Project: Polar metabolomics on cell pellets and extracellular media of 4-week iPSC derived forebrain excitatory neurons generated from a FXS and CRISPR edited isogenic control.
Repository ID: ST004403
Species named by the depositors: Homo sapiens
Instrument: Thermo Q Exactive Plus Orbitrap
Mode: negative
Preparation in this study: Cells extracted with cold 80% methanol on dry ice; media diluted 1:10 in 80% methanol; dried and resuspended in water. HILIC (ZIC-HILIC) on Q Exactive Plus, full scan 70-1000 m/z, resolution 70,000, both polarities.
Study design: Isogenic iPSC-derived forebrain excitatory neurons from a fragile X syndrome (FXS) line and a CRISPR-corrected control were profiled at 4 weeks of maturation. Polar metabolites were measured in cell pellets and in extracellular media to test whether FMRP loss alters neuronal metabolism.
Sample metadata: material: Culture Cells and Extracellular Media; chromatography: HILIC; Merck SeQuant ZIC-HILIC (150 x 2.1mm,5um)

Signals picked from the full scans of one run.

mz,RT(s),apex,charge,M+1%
106.040,11,3.3e7,-,-
83.024,18,1.0e7,-,-
134.035,18,3.4e6,-,-
136.051,18,2.6e6,-,-
134.046,19,8.4e5,-,-
106.040,40,1.3e7,-,-
92.024,40,1.1e6,-,-
130.040,40,1.1e6,-,-
91.029,46,1.4e6,-,-
94.979,48,2.1e6,-,-
91.029,57,1.3e6,-,-
91.029,69,1.5e6,-,-
91.029,78,2.0e6,-,-
130.040,79,1.0e6,-,-
130.086,86,1.2e6,-,-
89.023,86,8.6e5,-,-
106.040,98,1.3e7,-,-
91.029,98,2.0e6,-,-
133.051,98,1.0e6,-,-
94.979,101,2.0e6,-,-
166.054,101,1.1e6,-,-
109.040,107,3.7e6,1,5
91.029,107,2.2e6,1,6
131.035,107,1.9e6,-,-
92.024,107,1.5e6,-,-
82.029,107,1.4e6,-,-
157.051,107,1.3e6,-,-
136.051,107,1.1e6,1,6
122.035,107,1.0e6,-,-
123.055,107,9.7e5,-,-
106.040,111,1.5e7,1,6
107.035,111,6.8e6,1,4
132.056,111,3.8e6,1,8
120.056,111,1.7e6,1,6
118.040,111,1.6e6,-,-
148.051,111,1.3e6,-,-
159.067,111,9.7e5,-,-
186.078,111,8.9e5,-,-
89.023,113,9.0e5,-,-
265.148,114,2.8e6,1,14
171.067,116,1.6e6,-,-
123.055,116,1.1e6,-,-
165.040,117,3.4e6,1,6
239.060,117,2.4e6,-,-
223.028,117,1.3e6,1,3
313.079,117,1.2e6,-,-
447.135,117,1.1e6,1,22
236.096,121,7.5e5,1,14
134.046,124,3.2e6,1,5
83.024,124,2.8e6,-,-
91.029,124,1.6e6,-,-
174.980,126,1.2e6,-,-
78.957,126,1.0e6,-,-
468.055,126,7.8e5,-,-
937.267,127,2.7e7,1,44
117.033,127,1.7e6,-,-
94.979,127,1.5e6,-,-
104.143,127,1.2e6,-,-
468.129,127,6.5e8,1,22
134.046,128,5.1e6,1,7
157.122,128,1.9e6,1,12
233.561,128,1.6e6,2,17
499.110,129,8.9e5,-,-
500.118,129,8.7e5,-,-
204.089,130,1.7e6,-,-
144.110,133,1.4e6,-,-
143.107,134,2.2e7,1,9
87.044,137,1.3e6,1,7
242.176,140,8.8e5,1,15
106.040,141,9.9e6,-,-
307.134,143,1.2e6,1,11
398.088,144,9.6e6,1,14
83.024,146,1.0e7,1,3
132.056,146,8.5e6,-,-
145.051,146,7.6e6,1,7
131.035,146,4.5e6,-,-
134.035,146,3.8e6,1,5
92.024,146,3.7e6,-,-
148.051,146,3.6e6,-,-
157.051,146,3.4e6,1,8
121.051,146,3.4e6,-,-
136.051,146,3.1e6,-,-
133.051,146,3.1e6,1,7
122.035,146,3.0e6,-,-
107.043,146,2.7e6,-,-
163.062,146,2.6e6,1,10
159.067,146,2.6e6,-,-
186.078,146,2.4e6,-,-
124.051,146,2.4e6,-,-
107.024,146,2.3e6,-,-
175.062,146,2.2e6,-,-
147.067,146,2.2e6,1,7
99.019,146,2.1e6,-,-
90.008,146,2.0e6,-,-
162.066,146,1.8e6,-,-
93.008,146,1.7e6,-,-
144.056,146,1.6e6,-,-
95.024,146,1.6e6,-,-
198.078,146,1.6e6,-,-
108.019,146,1.6e6,-,-
177.077,146,1.6e6,-,-
172.062,146,1.5e6,-,-
149.046,146,1.5e6,-,-
138.066,146,1.4e6,-,-
173.083,146,1.4e6,-,-
187.062,146,1.3e6,-,-
173.046,146,1.2e6,-,-
160.051,146,1.2e6,-,-
125.035,146,1.1e6,-,-
146.035,146,1.1e6,-,-
213.089,146,1.1e6,-,-
202.073,146,1.1e6,-,-
116.024,146,1.0e6,-,-
225.089,146,1.0e6,-,-
161.046,146,9.8e5,-,-
190.073,146,9.7e5,-,-
119.024,146,9.2e5,-,-
184.062,146,9.1e5,-,-
120.019,146,9.1e5,-,-
133.040,146,9.0e5,-,-
134.071,146,8.9e5,-,-
158.046,146,8.9e5,-,-
210.078,146,8.9e5,-,-
123.019,146,8.9e5,-,-
150.030,146,8.7e5,-,-
164.046,146,8.7e5,-,-
161.082,146,8.6e5,-,-
138.030,146,8.5e5,-,-
185.083,146,8.5e5,-,-
135.030,146,8.4e5,-,-
216.089,146,8.1e5,-,-
165.077,146,7.8e5,-,-
201.078,146,7.8e5,-,-
200.094,146,7.7e5,-,-
183.067,146,7.5e5,-,-
119.060,146,7.5e5,-,-
214.073,146,7.4e5,-,-
115.075,148,9.0e5,-,-
213.964,148,8.6e5,-,-
116.906,150,9.6e5,-,-
118.903,151,9.4e5,-,-
94.979,153,1.9e6,-,-
166.054,153,1.2e6,-,-
135.044,154,1.5e6,-,-
89.023,156,8.8e5,-,-
107.035,163,2.0e7,1,4
83.024,163,1.2e7,1,3
109.040,163,1.1e7,1,5
145.051,163,9.9e6,1,7
132.056,163,9.8e6,1,7
91.029,163,7.3e6,1,5
131.035,163,6.2e6,1,7
130.040,163,4.7e6,1,7
134.035,163,4.7e6,1,7
148.051,163,4.5e6,1,8
120.056,163,4.5e6,1,7
157.051,163,4.4e6,-,-
92.024,163,4.4e6,-,-
118.040,163,4.4e6,1,5
105.045,163,4.2e6,1,5
133.051,163,3.9e6,1,5
136.051,163,3.9e6,1,6
171.067,163,3.8e6,-,-
122.035,163,3.8e6,1,5
121.051,163,3.8e6,-,-
82.029,163,3.7e6,1,4
159.067,163,3.3e6,1,6
163.062,163,3.2e6,1,10
150.066,163,3.1e6,1,6
123.055,163,3.0e6,-,-
186.078,163,3.0e6,1,10
107.024,163,2.8e6,-,-
124.051,163,2.8e6,-,-
147.067,163,2.8e6,1,8
175.062,163,2.7e6,-,-
82.040,163,2.6e6,-,-
90.008,163,2.5e6,-,-
81.044,163,2.4e6,-,-
162.066,163,2.3e6,1,8
110.035,163,2.2e6,-,-
95.024,163,2.1e6,-,-
189.078,163,2.0e6,-,-
93.008,163,2.0e6,-,-
149.046,163,1.9e6,-,-
172.062,163,1.9e6,-,-
108.019,163,1.8e6,-,-
144.056,163,1.8e6,-,-
198.078,163,1.7e6,-,-
121.040,163,1.7e6,-,-
146.071,163,1.7e6,-,-
177.077,163,1.7e6,-,-
187.062,163,1.6e6,-,-
138.066,163,1.6e6,-,-
86.023,163,1.5e6,-,-
173.082,163,1.5e6,1,9
173.046,163,1.5e6,-,-
161.046,163,1.5e6,-,-
202.073,163,1.5e6,-,-
111.055,163,1.4e6,-,-
146.035,163,1.4e6,-,-
160.051,163,1.4e6,-,-
116.024,163,1.4e6,-,-
98.024,163,1.4e6,-,-
137.035,163,1.4e6,-,-
213.089,163,1.3e6,-,-
184.062,163,1.3e6,-,-
119.024,163,1.3e6,-,-
125.035,163,1.3e6,-,-
111.019,163,1.3e6,-,-
96.055,163,1.3e6,-,-
114.019,163,1.2e6,-,-
158.046,163,1.2e6,-,-
190.073,163,1.2e6,-,-
108.055,163,1.2e6,-,-
94.003,163,1.2e6,-,-
97.039,163,1.1e6,-,-
216.089,163,1.1e6,-,-
161.082,163,1.1e6,-,-
165.077,163,1.1e6,-,-
152.046,163,1.1e6,-,-
164.046,163,1.1e6,-,-
200.094,163,1.1e6,-,-
210.078,163,1.1e6,-,-
134.071,163,1.0e6,-,-
134.046,163,1.0e6,-,-
225.089,163,1.0e6,1,6
185.083,163,1.0e6,-,-
123.019,163,9.9e5,-,-
214.073,163,9.8e5,-,-
117.020,163,9.7e5,-,-
138.030,163,9.7e5,-,-
212.094,163,9.7e5,-,-
150.030,163,9.3e5,-,-
135.030,163,9.3e5,-,-
183.067,163,9.1e5,-,-
188.057,163,9.0e5,-,-
120.019,163,8.8e5,-,-
135.067,163,8.4e5,-,-
174.067,163,8.4e5,-,-
201.078,163,8.4e5,-,-
164.082,163,8.4e5,-,-
162.078,163,8.4e5,-,-
228.089,163,8.3e5,1,6
191.057,163,8.2e5,-,-
160.062,163,8.1e5,-,-
196.062,163,8.0e5,-,-
166.061,163,7.9e5,-,-
147.030,163,7.6e5,-,-
191.093,163,7.6e5,-,-
76.987,163,7.4e5,-,-
106.040,185,1.4e7,-,-
136.051,185,1.0e6,-,-
353.049,188,1.1e7,1,20
106.040,195,9.9e6,-,-
126.935,195,1.6e6,1,3
183.066,204,9.5e5,1,10
89.023,209,8.8e5,-,-
106.040,215,1.3e7,-,-
91.029,215,1.9e6,-,-
168.066,217,2.0e6,-,-
87.044,218,2.5e6,1,5
107.035,222,7.7e6,-,-
168.066,222,3.5e6,1,8
150.055,222,8.0e5,-,-
83.024,225,4.8e6,-,-
132.056,225,4.1e6,-,-
130.040,225,1.6e6,-,-
118.040,225,1.6e6,1,8
171.067,225,1.5e6,-,-
186.078,225,1.0e6,-,-
144.056,225,7.5e5,-,-
94.979,230,2.1e6,-,-
109.040,238,5.6e6,-,-
81.044,238,1.1e6,-,-
107.035,240,9.5e6,1,5
145.051,240,4.3e6,1,8
91.029,240,3.4e6,-,-
131.035,240,2.8e6,1,6
82.029,240,2.2e6,1,5
134.035,240,2.1e6,1,6
92.024,240,2.0e6,-,-
105.045,240,1.9e6,1,8
148.051,240,1.8e6,1,8
136.051,240,1.8e6,-,-
122.035,240,1.7e6,1,5
121.051,240,1.6e6,-,-
123.055,240,1.5e6,1,7
150.066,240,1.4e6,1,8
159.067,240,1.4e6,1,8
124.051,240,1.4e6,-,-
99.019,240,1.3e6,-,-
163.062,240,1.2e6,1,7
147.067,240,1.2e6,-,-
175.062,240,1.1e6,1,9
82.040,240,1.1e6,-,-
162.066,240,1.0e6,-,-
93.008,240,9.9e5,-,-
110.035,240,9.1e5,-,-
95.024,240,8.6e5,-,-
86.023,240,8.4e5,-,-
108.019,240,7.8e5,-,-
114.019,240,7.7e5,-,-
125.035,240,7.7e5,-,-
149.046,240,7.5e5,-,-
109.040,246,4.2e6,-,-
120.056,246,2.2e6,1,6
157.051,246,1.8e6,-,-
133.051,246,1.6e6,-,-
90.008,246,1.1e6,-,-
146.071,246,8.6e5,-,-
198.078,246,8.3e5,-,-
87.007,247,4.0e6,-,-
81.044,247,1.1e6,-,-
220.101,257,1.7e6,-,-
106.040,260,1.1e7,-,-
94.979,263,2.9e6,-,-
218.103,264,2.9e6,1,11
166.053,264,1.1e6,-,-
89.023,276,9.6e5,-,-
89.023,282,9.0e5,-,-
106.040,283,1.1e7,-,-
136.051,283,9.5e5,-,-
121.051,283,8.0e5,-,-
147.044,285,3.8e6,-,-
83.024,288,5.6e6,-,-
132.056,288,4.0e6,-,-
145.051,288,3.6e6,1,9
148.051,288,1.8e6,1,6
136.051,288,1.4e6,-,-
121.051,288,1.2e6,1,7
124.051,288,1.2e6,-,-
107.043,288,1.0e6,-,-
107.024,288,1.0e6,-,-
138.066,288,7.8e5,-,-
108.019,288,7.7e5,-,-
180.066,288,7.6e5,-,-
164.071,289,1.2e8,1,10
351.133,289,2.5e6,1,20
147.044,290,4.4e6,1,11
94.979,292,3.5e6,-,-
338.037,292,1.7e6,1,9
91.029,293,2.5e6,-,-
82.028,293,1.5e6,-,-
123.055,293,1.1e6,-,-
89.023,300,2.6e6,-,-
94.979,305,3.8e6,-,-
91.029,305,1.4e6,-,-
172.957,305,1.1e6,-,-
166.053,305,1.0e6,-,-
106.040,309,7.2e6,-,-
94.979,312,3.7e6,-,-
146.965,313,1.6e6,-,-
106.040,315,1.2e7,-,-
132.056,315,2.9e6,-,-
91.029,315,1.8e6,-,-
92.024,315,9.3e5,-,-
136.051,315,8.8e5,-,-
123.055,315,8.0e5,-,-
131.090,318,1.6e6,-,-
411.057,319,8.9e5,1,15
114.055,325,1.4e6,-,-
79.955,326,1.5e6,-,-
132.055,328,1.5e6,-,-
83.024,330,3.2e6,-,-
237.101,330,1.8e6,-,-
128.034,330,1.6e6,-,-
259.073,330,1.2e6,-,-
122.974,330,8.1e5,-,-
79.955,332,2.8e6,-,-
131.035,332,1.3e6,-,-
130.040,332,1.2e6,-,-
475.191,333,3.5e7,1,18
130.089,333,2.2e6,-,-
237.091,334,4.2e8,1,8
238.090,334,2.3e6,-,-
91.029,335,2.2e6,-,-
122.975,335,1.4e6,-,-
136.051,335,1.1e6,-,-
130.086,336,1.4e8,1,0
131.090,336,9.5e6,1,3
107.035,336,7.0e6,-,-
145.051,336,2.9e6,1,7
131.035,336,2.4e6,-,-
235.076,336,1.3e6,-,-
237.068,336,1.1e6,-,-
237.107,336,1.1e6,-,-
240.090,336,1.5e6,1,10
79.955,338,2.2e6,-,-
94.979,340,4.1e6,-,-
106.040,345,2.7e7,1,5
107.035,345,1.2e7,-,-
109.040,345,7.1e6,1,6
83.024,345,6.7e6,1,4
91.029,345,4.3e6,-,-
148.051,345,2.7e6,-,-
120.056,345,2.6e6,-,-
134.035,345,2.5e6,-,-
82.028,345,2.5e6,-,-
92.024,345,2.4e6,-,-
136.051,345,2.1e6,1,7
